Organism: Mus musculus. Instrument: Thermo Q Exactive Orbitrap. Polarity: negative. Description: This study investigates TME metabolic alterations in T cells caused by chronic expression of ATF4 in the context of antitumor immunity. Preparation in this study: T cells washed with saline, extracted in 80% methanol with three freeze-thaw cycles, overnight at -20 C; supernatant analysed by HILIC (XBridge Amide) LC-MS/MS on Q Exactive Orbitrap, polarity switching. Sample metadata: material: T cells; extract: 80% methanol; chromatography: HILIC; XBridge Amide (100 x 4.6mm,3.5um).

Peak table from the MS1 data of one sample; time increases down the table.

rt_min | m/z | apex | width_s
3.59 | 868.6947 | 4.8e4 | 10
3.59 | 261.1341 | 4.1e4 | 20
3.59 | 217.1080 | 2.6e4 | 10
3.62 | 215.1288 | 2.8e5 | 10
3.62 | 241.0720 | 2.3e5 | 8
3.62 | 243.1965 | 1.2e5 | 8
3.62 | 142.9752 | 4.8e4 | 34
3.62 | 219.0873 | 4.7e4 | 12
3.62 | 239.1652 | 4.0e4 | 20
3.62 | 118.0760 | 3.1e4 | 15
3.62 | 191.1078 | 3.1e4 | 14
3.62 | 199.0725 | 2.7e4 | 12
3.65 | 866.5981 | 4.1e5 | 7
3.65 | 864.5824 | 2.5e5 | 7
3.65 | 215.1652 | 1.5e5 | 10
3.65 | 171.0663 | 1.1e5 | 12
3.65 | 283.1914 | 1.0e5 | 17
3.65 | 852.6204 | 8.8e4 | 7
3.65 | 130.1039 | 8.0e4 | 70
3.65 | 706.6389 | 6.8e4 | 15
3.65 | 267.1601 | 5.8e4 | 10
3.65 | 647.4680 | 5.6e4 | 8
3.65 | 255.1602 | 4.8e4 | 15
3.65 | 205.0728 | 4.7e4 | 34
3.65 | 349.2151 | 3.9e4 | 12
3.65 | 316.2574 | 3.3e4 | 10
3.65 | 299.2228 | 3.3e4 | 12
3.65 | 708.6526 | 2.9e4 | 10
3.65 | 228.0644 | 2.9e4 | 8
3.65 | 214.1448 | 2.8e4 | 10
3.65 | 124.0510 | 2.2e4 | 13
3.68 | 868.6131 | 4.2e5 | 7
3.68 | 130.0511 | 2.9e5 | 13
3.68 | 143.0714 | 1.8e5 | 10
3.68 | 239.0324 | 1.7e5 | 7
3.68 | 177.0921 | 1.3e5 | 8
3.68 | 299.1055 | 8.7e4 | 7
3.68 | 772.5339 | 5.3e4 | 7
3.71 | 842.5978 | 3.8e5 | 7
3.71 | 748.5342 | 3.5e5 | 8
3.71 | 746.5160 | 3.4e5 | 7
3.71 | 774.5500 | 1.5e5 | 7
3.71 | 208.0728 | 5.6e4 | 30
3.71 | 181.0984 | 3.1e4 | 14
3.71 | 125.0244 | 3.0e4 | 27
3.74 | 209.1546 | 3.4e5 | 7
3.74 | 289.1212 | 2.3e5 | 7
3.74 | 110.9757 | 2.2e5 | 7
3.74 | 804.6173 | 1.4e5 | 8
3.74 | 129.0193 | 6.3e4 | 66
3.74 | 115.0594 | 4.7e4 | 55
3.74 | 82.0300 | 3.4e4 | 28
3.76 | 750.5496 | 4.1e5 | 8
3.76 | 738.5113 | 3.5e5 | 7
3.76 | 163.0765 | 3.1e5 | 13
3.76 | 89.9959 | 4.4e4 | 42
3.79 | 353.0491 | 4.0e5 | 10
3.79 | 126.9359 | 2.9e5 | 7
3.79 | 742.5418 | 2.4e5 | 10
3.79 | 700.5323 | 2.4e5 | 8
3.79 | 128.9330 | 1.9e5 | 8
3.79 | 714.5117 | 1.8e5 | 8
3.79 | 316.1404 | 1.8e5 | 7
3.79 | 437.2408 | 1.3e5 | 12
3.79 | 149.0244 | 6.9e4 | 47
3.79 | 144.0416 | 6.6e4 | 20
3.79 | 267.0902 | 4.8e4 | 12
3.79 | 726.5470 | 4.6e4 | 7
3.82 | 716.5264 | 2.6e5 | 7
3.82 | 199.1339 | 1.7e5 | 20
3.82 | 532.3595 | 1.6e5 | 5
3.82 | 469.3647 | 1.2e5 | 8
3.82 | 265.0747 | 1.0e5 | 7
3.82 | 285.0899 | 8.7e4 | 10
3.82 | 219.1025 | 7.0e4 | 10
3.82 | 309.1344 | 5.3e4 | 7
3.82 | 141.0921 | 3.9e4 | 45
3.82 | 190.1084 | 3.4e4 | 54
3.85 | 185.1183 | 4.1e5 | 8
3.85 | 528.2727 | 3.8e5 | 5
3.85 | 183.0663 | 3.8e5 | 13
3.85 | 187.1340 | 3.5e5 | 8
3.85 | 173.1183 | 3.3e5 | 8
3.85 | 315.1745 | 3.2e5 | 5
3.85 | 159.1027 | 3.2e5 | 10
3.85 | 265.1080 | 2.8e5 | 7
3.85 | 582.3787 | 2.7e5 | 5
3.85 | 256.1917 | 2.7e5 | 5
3.85 | 145.0870 | 2.5e5 | 37
3.85 | 201.1132 | 2.4e5 | 12
3.85 | 285.2071 | 2.4e5 | 8
3.85 | 788.5513 | 2.3e5 | 10
3.85 | 115.0764 | 2.3e5 | 30
3.85 | 500.2779 | 2.3e5 | 5
3.85 | 274.0483 | 2.2e5 | 5
3.85 | 370.1083 | 2.1e5 | 5
3.85 | 580.3630 | 1.7e5 | 5
3.85 | 333.1112 | 1.7e5 | 7
3.85 | 227.1289 | 1.6e5 | 8
3.85 | 480.3095 | 1.6e5 | 7
